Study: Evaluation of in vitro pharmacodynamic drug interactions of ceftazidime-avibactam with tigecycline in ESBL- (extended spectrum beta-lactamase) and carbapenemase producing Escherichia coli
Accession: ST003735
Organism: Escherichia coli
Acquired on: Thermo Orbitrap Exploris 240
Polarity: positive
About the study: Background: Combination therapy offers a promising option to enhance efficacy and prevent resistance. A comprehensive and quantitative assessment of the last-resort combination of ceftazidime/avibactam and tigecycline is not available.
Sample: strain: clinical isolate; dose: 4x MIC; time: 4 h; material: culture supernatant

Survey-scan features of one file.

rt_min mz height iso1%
8.28 176.0656 2.0e6 7
8.28 64.0156 1.2e6 -
8.28 818.7792 8.8e5 -
8.33 82.9447 6.1e6 -
8.33 410.8558 5.0e6 -
8.33 478.8430 3.5e6 -
8.33 412.8529 2.9e6 -
8.33 395.0775 1.7e6 13
8.33 674.7727 9.7e5 -
8.33 463.0647 8.6e5 -
8.33 373.0954 8.3e5 -
8.33 453.0360 6.1e5 -
8.35 327.0899 2.3e6 18
8.35 342.8684 2.1e6 -
8.35 468.8143 1.7e6 -
8.35 536.8016 1.5e6 6
8.35 470.8113 1.5e6 -
8.35 344.8654 1.4e6 -
8.35 596.7570 8.7e5 -
8.35 404.8211 7.9e5 -
8.35 594.7599 7.6e5 -
8.35 457.2530 6.8e5 26
8.35 664.7440 6.1e5 -
8.36 305.1081 4.0e6 13
8.36 206.8937 2.8e6 -
8.36 400.8271 2.5e6 5
8.36 208.8908 2.1e6 -
8.36 283.1261 1.9e6 -
8.36 392.7953 1.8e6 -
8.36 460.7826 1.4e6 -
8.36 390.7982 1.4e6 -
8.36 385.0487 1.4e6 15
8.36 528.7698 1.2e6 -
8.36 445.2505 1.1e6 -
8.36 458.7856 9.9e5 -
8.36 518.7410 9.9e5 -
8.36 334.8366 9.7e5 -
8.36 363.0667 9.6e5 -
8.36 394.7923 9.1e5 -
8.36 423.2686 8.9e5 20
8.36 526.7727 8.9e5 -
8.36 332.8396 8.9e5 -
8.36 479.2348 8.7e5 18
8.36 586.7282 7.6e5 -
8.36 508.7123 7.2e5 -
8.36 462.7796 7.1e5 -
8.36 448.7568 6.8e5 -
8.36 578.6966 6.5e5 -
8.36 520.7381 6.2e5 -
8.38 324.8078 1.1e6 -
8.38 450.7538 9.9e5 -
8.38 322.8108 9.8e5 -
8.38 198.8620 9.6e5 -
8.38 440.7251 9.3e5 -
8.38 196.8649 9.0e5 -
8.38 382.7665 8.8e5 -
8.38 442.7221 7.9e5 -
8.38 254.8234 7.3e5 -
8.38 252.1317 6.5e5 -
8.38 452.7508 6.3e5 -
8.38 510.7092 6.1e5 -
8.38 384.7636 6.0e5 -
8.38 576.6994 5.8e5 -
8.39 230.1497 3.7e6 -
8.39 314.7791 1.2e6 -
8.39 430.6963 1.1e6 -
8.39 432.6933 9.7e5 -
8.39 256.8206 9.4e5 -
8.39 316.7761 8.0e5 -
8.39 312.7820 7.7e5 -
8.39 434.6903 5.9e5 -
8.42 118.0861 6.0e6 -
8.44 242.1497 9.0e5 -
8.45 435.2710 8.5e5 24
8.47 226.1548 6.4e5 -
8.49 263.0976 1.8e6 11
8.49 164.9203 1.6e6 -
8.49 313.1244 1.1e6 18
8.49 352.1534 6.4e5 13
8.50 118.0861 7.4e6 -
8.50 261.0455 8.2e5 -
8.50 142.9384 7.8e5 -
8.52 86.0963 6.3e6 -
8.52 379.1949 2.4e6 16
8.52 219.0714 1.1e6 -
8.52 320.1189 1.0e6 16
8.52 291.0925 8.5e5 -
8.52 401.1768 8.2e5 21
8.55 276.1551 3.4e6 11
8.55 298.1370 2.8e6 11
8.55 201.1232 1.2e6 10
8.55 403.1755 1.2e6 19
8.55 173.1283 9.7e5 9
8.55 194.1021 7.3e5 -
8.55 400.2076 5.8e5 21
8.56 243.1337 7.4e6 12
8.56 351.1660 8.5e5 19
8.56 364.1975 5.9e5 -
8.58 118.0860 7.2e6 -
8.58 175.1075 3.1e6 -
8.59 291.1424 7.2e6 12
8.61 150.0581 4.4e6 -
8.61 289.0904 1.1e6 21
8.61 325.1478 7.4e5 -
8.61 436.1798 6.7e5 28
8.62 166.0861 6.5e6 -
8.62 220.1371 1.7e6 -
8.62 458.3331 1.1e6 28
8.62 317.1816 7.5e5 18
8.64 317.1104 1.3e6 22
8.64 547.1057 7.2e5 22
8.64 228.1704 6.6e5 15
8.65 197.1283 6.2e5 -
8.67 227.6547 6.3e5 28
8.70 72.0806 6.3e6 5
8.70 150.0581 5.3e6 -
8.70 120.0806 1.8e6 -
8.70 459.2556 1.2e6 22
8.72 401.2867 4.4e6 20
8.72 296.1352 9.4e5 -
8.72 281.1128 6.5e5 -
8.73 237.0902 5.9e6 9
8.73 445.2289 8.9e5 -
8.73 410.1917 6.4e5 -
8.73 110.0704 6.2e5 -
8.75 447.2445 7.3e5 18
8.78 364.1612 2.4e6 17
8.78 270.1577 2.3e6 8
8.78 276.1372 1.0e6 16
8.78 233.1494 6.5e5 -
8.78 223.1552 6.2e5 -
8.80 346.1969 9.2e5 -
8.80 269.1521 8.5e5 -
8.80 391.2366 5.7e5 -
8.81 332.1813 2.3e6 23
8.81 86.0599 1.0e6 -
8.81 268.1267 9.4e5 12
8.81 431.2497 9.3e5 28
8.81 246.1445 8.4e5 -
8.83 260.1603 3.8e6 13
8.83 366.1630 2.3e6 11
8.83 424.2075 9.4e5 -
8.84 150.0581 4.5e6 7
8.84 269.1105 1.8e6 10
8.84 216.1341 9.7e5 -
8.84 145.0970 7.8e5 -
8.86 393.1800 2.6e6 15
8.86 197.0895 1.5e6 -
8.86 285.1667 1.3e6 16
8.86 415.1619 1.2e6 17
8.87 414.1980 3.9e6 18
8.87 289.1866 1.1e6 23
8.87 245.1375 7.7e5 -
8.87 100.0755 7.3e5 -
8.87 558.2873 6.6e5 -
8.89 166.0861 7.4e6 -
8.89 159.1126 1.8e6 -
8.89 339.1659 1.5e6 17
8.89 410.1918 1.0e6 -
8.89 272.1602 9.6e5 14
8.89 541.3447 7.1e5 -
8.89 131.1177 5.8e5 -
8.91 227.1000 2.7e6 10
8.92 275.2074 2.1e6 -
8.92 261.1350 1.3e6 -
8.92 317.1816 1.1e6 21
8.92 281.1128 9.2e5 -
8.92 426.2456 8.8e5 20
8.92 94.0619 8.5e5 -
8.92 261.1514 8.4e5 -
8.92 299.1000 8.4e5 -
8.92 254.1213 8.1e5 -
8.92 261.1533 7.6e5 -
8.94 521.2810 2.7e6 -
8.94 133.0316 1.1e6 -
8.94 147.1126 6.9e5 -
8.95 122.0772 6.2e6 -
8.95 130.0860 6.5e5 -
8.97 251.1406 4.2e6 9
8.97 488.2861 3.4e6 27
8.97 559.3804 2.7e6 33
8.97 176.0915 1.9e6 -
8.97 373.2805 1.7e6 24
8.97 291.0972 7.2e5 -
8.98 250.1442 9.7e5 -
8.98 465.2064 7.2e5 -
9.00 519.2289 2.1e6 -
9.00 348.1761 1.0e6 -
9.00 261.0901 9.9e5 -
9.00 144.0629 9.0e5 -
9.00 302.1819 8.2e5 -
9.00 105.0675 5.9e5 -
9.01 74.0599 7.4e6 -
9.01 122.0989 6.9e6 -
9.01 122.0768 5.1e6 -
9.01 122.0632 3.6e6 -
9.01 122.0615 3.5e6 -
9.01 332.3308 1.6e6 -
9.01 228.4162 1.5e6 -
9.01 304.2995 1.1e6 33
9.01 262.1412 1.1e6 -
9.01 393.2492 9.2e5 -
9.01 269.1106 7.8e5 -
9.01 590.3686 6.8e5 -
9.01 541.2106 6.0e5 -
9.01 341.1219 5.9e5 -
9.03 122.0847 7.1e6 -
9.03 122.0998 6.0e6 -
9.03 105.0738 5.7e6 13
9.03 489.2548 4.3e6 25
9.03 122.0855 3.4e6 -
9.03 443.2244 2.0e6 30
9.03 334.1393 1.6e6 -
9.03 87.0439 1.4e6 -
9.03 148.0602 9.6e5 -
9.03 539.2815 9.3e5 -
9.03 477.2548 8.0e5 -
9.03 86.0948 6.7e5 -
9.05 521.2810 3.9e6 17
9.05 543.2629 1.3e6 -
9.05 104.0727 1.2e6 -
9.05 360.2619 8.6e5 -
9.05 305.1080 7.8e5 -
9.05 673.4228 6.8e5 -
9.05 717.5216 6.7e5 -
9.06 253.1180 4.7e6 -
9.06 72.0806 3.5e6 -
9.06 337.1478 2.3e6 13
9.06 575.3024 1.9e6 -
9.06 386.1917 1.5e6 -
9.06 511.2367 1.4e6 -
9.06 460.3124 1.2e6 -
9.06 442.2293 9.0e5 -
9.06 623.3499 6.5e5 -
9.08 336.1913 2.0e6 -
9.08 386.2027 7.4e5 -
9.09 244.1289 2.4e6 -
9.09 308.1237 2.3e6 -
9.09 122.0874 1.9e6 -
9.09 193.1314 1.4e6 -
9.09 505.2319 1.1e6 -
9.09 531.2767 9.8e5 -
9.09 556.2714 9.1e5 -
9.09 272.1715 6.3e5 -
9.09 502.2502 6.2e5 -
9.09 228.4186 5.8e5 -
9.11 362.1918 7.2e6 18
9.11 384.1737 1.7e6 -
9.11 421.2551 1.2e6 -
9.11 84.0442 1.1e6 -
9.11 218.1151 8.3e5 -
9.11 70.0637 8.1e5 -
9.11 164.0292 7.1e5 -
9.11 712.3610 6.7e5 -
9.11 578.3026 6.2e5 -
9.12 70.0650 5.8e6 -
9.12 301.1502 2.9e6 -
9.12 414.1979 2.1e6 -
9.12 283.1396 1.8e6 -
9.12 124.0787 1.4e6 -
9.12 473.2347 1.4e6 -
9.12 596.3025 9.3e5 -
9.12 199.1075 6.6e5 -
9.12 685.3496 6.6e5 -
9.12 409.1714 6.4e5 -
9.14 217.1291 1.9e6 11
9.14 148.0773 9.1e5 -
9.14 184.0714 7.8e5 -
9.14 159.0762 6.9e5 -
9.15 122.0638 1.4e6 -
9.17 424.2073 2.6e6 27
9.17 134.0809 2.4e6 -
9.17 359.1922 1.3e6 -
9.17 287.1032 7.2e5 -
9.17 189.0868 6.3e5 -
9.19 306.1656 9.5e5 -
9.19 176.1028 7.9e5 -
9.19 367.1586 5.7e5 -
9.20 521.2810 4.6e6 18
9.20 368.2289 2.2e6 22
9.20 86.0599 1.2e6 -
9.20 543.2635 8.9e5 -
9.20 622.3284 8.5e5 -
9.20 148.0603 7.9e5 -
9.20 262.1409 7.9e5 -
9.20 428.2135 6.3e5 -
9.23 475.2394 4.0e6 19
9.23 345.1766 2.1e6 -
9.25 357.1766 5.7e6 14
9.25 283.1287 5.3e6 14
9.25 322.1428 3.3e6 13
9.25 589.3658 2.7e6 34
9.25 318.1656 1.8e6 14
9.25 201.1232 5.9e5 -
9.26 334.1395 1.8e6 18
9.26 349.1503 1.1e6 17
9.26 345.1879 1.0e6 -
9.26 474.2554 7.7e5 -
9.26 271.1511 7.5e5 -
9.28 502.3342 4.8e6 23
9.28 403.1756 2.9e6 16
9.28 239.1025 2.0e6 17
9.28 455.2246 8.8e5 -
9.28 122.0772 6.0e5 -
9.29 173.0918 2.1e6 -
9.29 398.2395 9.7e5 23
9.29 122.0994 5.9e5 -
9.31 287.1169 6.8e5 -
9.33 386.1919 1.4e6 24
9.34 72.0806 5.1e6 -
9.34 332.1813 1.8e6 14
9.34 383.2035 1.1e6 18
9.34 146.0810 8.9e5 -
9.36 388.1510 2.3e6 21
9.36 724.3725 9.5e5 33
9.36 581.2956 7.6e5 -
9.37 444.3176 1.5e6 27
9.37 487.2505 9.9e5 -
9.39 182.0922 5.1e6 10
9.40 199.1076 2.0e6 11
9.40 482.2352 7.5e5 30
9.40 685.3506 5.9e5 47
9.40 439.1931 5.8e5 -
9.42 249.0980 1.9e6 11
9.42 386.2031 1.8e6 18
9.42 289.0904 1.2e6 -
9.42 421.1749 7.9e5 -
9.42 303.1448 7.8e5 -
9.43 287.1478 1.2e6 -
9.43 149.0265 1.0e6 -
9.43 74.0235 9.3e5 -
9.43 408.1851 8.4e5 -
9.43 456.3177 8.4e5 33
9.43 188.0350 7.6e5 -
9.43 198.1236 7.0e5 -
9.45 393.2493 3.4e6 22
9.45 265.1293 2.1e6 18
9.45 75.0261 6.7e5 -
9.46 467.2609 1.0e6 -
9.46 487.2031 8.6e5 -
9.46 325.1503 8.6e5 24
9.48 74.0599 4.4e6 -
9.48 304.1501 1.5e6 20
9.48 476.2822 6.5e5 24
9.49 279.1449 5.1e6 13
9.49 72.0806 4.4e6 -
9.49 345.1766 2.6e6 13
9.51 487.2395 1.0e6 -
9.52 150.0582 4.3e6 -
9.52 440.2248 1.8e6 19
9.52 183.1127 1.3e6 -
9.52 222.0760 9.5e5 -
9.54 261.0902 5.3e6 10
9.54 431.2134 1.8e6 17
9.54 368.1926 1.0e6 18
9.56 449.2139 3.2e6 25
9.56 475.2394 1.9e6 25
9.56 375.1694 7.7e5 22
9.56 365.1052 6.3e5 -
9.56 262.1396 6.2e5 -
9.57 642.3083 9.0e5 38
9.57 315.1772 8.4e5 -
9.59 189.1232 2.2e6 10
9.60 244.1290 4.9e6 11
9.60 72.0806 4.4e6 -
9.60 465.2010 3.8e6 19
9.60 558.2875 2.8e6 29
9.60 180.0865 2.5e6 7
9.60 373.2556 2.4e6 19
9.60 302.1820 2.0e6 17
9.60 362.1919 1.7e6 15
9.60 495.2558 9.7e5 27
9.60 459.2446 8.1e5 34
9.60 253.0930 6.9e5 -
9.60 652.2929 5.8e5 31
9.60 674.2743 5.7e5 34
9.62 736.3612 2.9e6 35
9.62 506.2968 1.1e6 31
9.62 543.2767 9.4e5 -
9.62 303.1296 8.3e5 -
9.62 260.1967 7.9e5 -
9.62 721.3140 7.5e5 37
9.62 387.1872 6.3e5 -
9.62 283.1285 6.2e5 -
9.62 417.2343 5.7e5 -
9.63 265.0851 1.4e6 10
9.63 354.0785 8.1e5 -
9.63 656.3236 6.8e5 -
9.63 293.1129 6.5e5 -
9.65 228.1564 4.0e6 -
9.66 301.0825 1.2e6 -
9.66 380.1483 6.1e5 -
9.68 86.0963 6.5e6 -
9.68 239.1025 3.2e6 11
9.68 74.0599 3.0e6 -
9.68 120.0806 1.8e6 -
9.68 488.2346 1.1e6 23
9.68 116.0721 8.7e5 -
9.68 104.0527 7.2e5 -
9.68 148.0603 6.9e5 -
